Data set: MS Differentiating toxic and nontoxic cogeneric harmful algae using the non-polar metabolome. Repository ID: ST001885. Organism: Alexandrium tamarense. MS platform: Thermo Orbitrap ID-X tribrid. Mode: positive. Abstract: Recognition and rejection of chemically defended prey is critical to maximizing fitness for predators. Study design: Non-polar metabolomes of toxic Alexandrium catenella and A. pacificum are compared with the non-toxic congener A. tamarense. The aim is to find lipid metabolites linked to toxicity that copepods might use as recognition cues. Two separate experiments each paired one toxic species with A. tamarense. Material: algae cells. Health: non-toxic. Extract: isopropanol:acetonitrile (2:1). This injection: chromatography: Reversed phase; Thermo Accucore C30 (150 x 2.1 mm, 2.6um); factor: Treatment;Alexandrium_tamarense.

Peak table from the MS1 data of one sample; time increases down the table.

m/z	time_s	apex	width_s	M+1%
1580.400	510	3.1e5	2	130
916.797	510	1.3e6	4	68
852.802	510	3.2e5	4	-
1586.113	510	3.0e5	4	89
1653.491	511	1.5e6	6	115
901.797	511	4.7e5	5	67
882.791	511	3.0e5	4	48
902.817	512	1.0e6	4	64
877.795	512	1.0e6	4	-
1658.447	512	1.0e6	7	114
906.791	512	5.0e5	4	75
868.738	512	3.0e5	5	-
958.880	512	2.1e6	5	65
1679.507	512	1.5e6	5	117
890.817	512	4.8e5	5	69
1114.901	512	4.1e5	14	95
1118.930	512	3.4e5	3	-
575.503	512	3.3e5	4	36
361.222	512	3.1e5	10	-
972.801	513	1.9e6	4	72
1706.526	513	1.2e6	3	55
1093.920	513	8.8e5	7	47
904.833	513	7.0e5	4	61
1705.522	513	6.7e5	3	-
1119.935	513	4.0e5	3	-
921.713	513	4.0e5	5	53
1068.916	513	3.2e5	5	61
1684.462	513	1.0e6	4	123
1710.477	513	6.1e5	4	108
876.802	514	1.3e6	3	-
869.700	514	7.5e5	5	64
1244.003	514	3.4e5	5	103
1097.872	514	4.3e5	7	81
1092.916	515	1.2e6	7	-
1142.932	515	1.2e6	8	72
1626.145	515	9.5e5	4	103
1116.916	515	7.6e5	11	104
1170.963	515	3.4e5	4	68
1600.129	515	3.4e5	5	-
1244.979	515	2.9e5	6	106
728.659	515	1.5e6	4	47
733.614	515	4.3e5	4	44
1147.887	515	4.1e5	8	78
1601.132	516	3.1e5	4	74
1154.911	517	1.5e6	4	84
1133.851	517	1.4e6	4	81
1198.974	517	5.5e5	4	78
830.760	517	4.9e5	4	50
1212.989	517	4.3e5	4	79
900.802	519	8.0e5	5	38
1034.911	519	2.8e5	4	-
884.807	520	7.1e5	4	71
1078.895	520	6.8e5	4	80
955.772	520	6.4e5	5	70
1020.895	520	3.3e5	5	94
902.817	520	9.7e5	5	77
901.797	520	5.4e5	4	59
895.715	520	4.6e5	5	53
1732.541	520	3.6e5	3	49
1035.915	520	3.1e5	4	29
930.848	520	2.9e5	5	89
974.817	521	1.4e6	4	75
836.770	521	9.7e5	4	62
1781.553	521	5.1e5	3	145
1786.509	521	4.3e5	3	84
1837.528	521	2.9e5	4	49
1831.569	521	2.9e5	3	125
898.786	521	6.9e5	4	52
945.731	521	5.7e5	5	64
810.755	521	4.1e5	5	55
754.729	523	3.4e5	4	54
1007.804	524	1.0e6	4	67
1072.927	524	4.4e5	4	92
1086.942	524	3.8e5	5	76
981.788	525	2.3e6	4	71
1046.911	526	1.4e6	4	79
1060.927	526	1.0e6	4	83
226.951	526	4.8e5	19	-
1144.948	526	9.4e5	12	79
1070.932	526	5.8e5	4	75
1149.903	526	2.8e5	11	94
1118.932	527	1.5e6	11	79
1094.932	527	6.5e5	11	67
369.352	528	1.4e6	4	26
1416.159	528	1.3e6	4	90
719.574	528	1.0e6	4	58
301.141	528	6.9e5	18	-
1194.964	528	6.0e5	11	75
413.266	529	1.9e6	18	28
1170.955	529	5.4e5	8	-
1173.903	529	4.6e5	11	-
1189.011	529	2.9e5	8	-
1239.026	529	3.1e5	8	81
926.817	530	5.8e5	6	65
900.802	531	1.5e6	4	67
1553.329	531	4.9e5	3	49
1123.888	531	4.6e5	11	87
1552.327	531	3.1e5	3	-
960.895	531	1.8e6	6	76
908.807	531	5.8e5	4	55
